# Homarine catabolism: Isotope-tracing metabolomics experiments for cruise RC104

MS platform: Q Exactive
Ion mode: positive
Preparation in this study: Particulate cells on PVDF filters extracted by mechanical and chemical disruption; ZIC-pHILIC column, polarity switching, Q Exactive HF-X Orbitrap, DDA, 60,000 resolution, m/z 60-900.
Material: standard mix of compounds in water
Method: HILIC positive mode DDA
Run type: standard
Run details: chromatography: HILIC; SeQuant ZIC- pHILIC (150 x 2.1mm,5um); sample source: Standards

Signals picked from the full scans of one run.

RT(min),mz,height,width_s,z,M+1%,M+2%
2.45,213.094,9.3e3,22,-,-,-
2.45,157.097,8.4e3,15,-,-,-
2.47,269.987,2.7e4,10,-,-,-
2.47,180.044,2.6e4,30,-,-,-
2.47,318.017,2.1e4,18,-,-,-
2.47,166.046,2.1e4,38,-,-,-
2.47,124.044,1.2e4,68,-,-,-
2.47,296.035,1.2e4,27,-,-,-
2.47,158.986,9.4e3,83,-,-,-
2.47,212.033,8.9e3,18,-,-,-
2.47,232.963,6.9e3,14,-,-,-
2.47,275.091,6.7e3,17,-,-,-
2.50,177.040,2.9e4,21,-,-,-
2.50,181.108,1.8e4,15,-,-,-
2.50,143.048,1.1e4,55,-,-,-
2.50,199.039,1.1e4,26,-,-,-
2.50,202.217,9.1e3,40,-,-,-
2.50,112.051,9.0e3,59,-,-,-
2.50,225.196,8.9e3,34,-,-,-
2.50,158.154,8.8e3,47,-,-,-
2.50,153.051,8.6e3,51,-,-,-
2.50,167.154,7.5e3,8,-,-,-
2.50,240.232,7.1e3,14,-,-,-
2.50,202.922,6.8e3,11,-,-,-
2.52,101.108,2.4e4,107,-,-,-
2.52,122.547,2.0e4,56,-,-,-
2.52,201.207,1.8e4,49,-,-,-
2.52,120.972,1.6e4,20,-,-,-
2.52,142.052,9.8e3,33,-,-,-
2.52,256.059,8.8e3,15,-,-,-
2.52,139.050,8.0e3,55,-,-,-
2.52,196.080,7.2e3,47,-,-,-
2.54,114.559,1.5e4,48,-,-,-
2.54,166.980,9.3e3,52,-,-,-
2.54,247.019,8.9e3,20,-,-,-
2.54,396.223,7.8e3,17,-,-,-
2.54,231.929,6.8e3,14,-,-,-
2.54,174.185,6.6e3,17,-,-,-
2.57,299.094,3.4e4,21,-,-,-
2.57,221.085,2.2e4,31,-,-,-
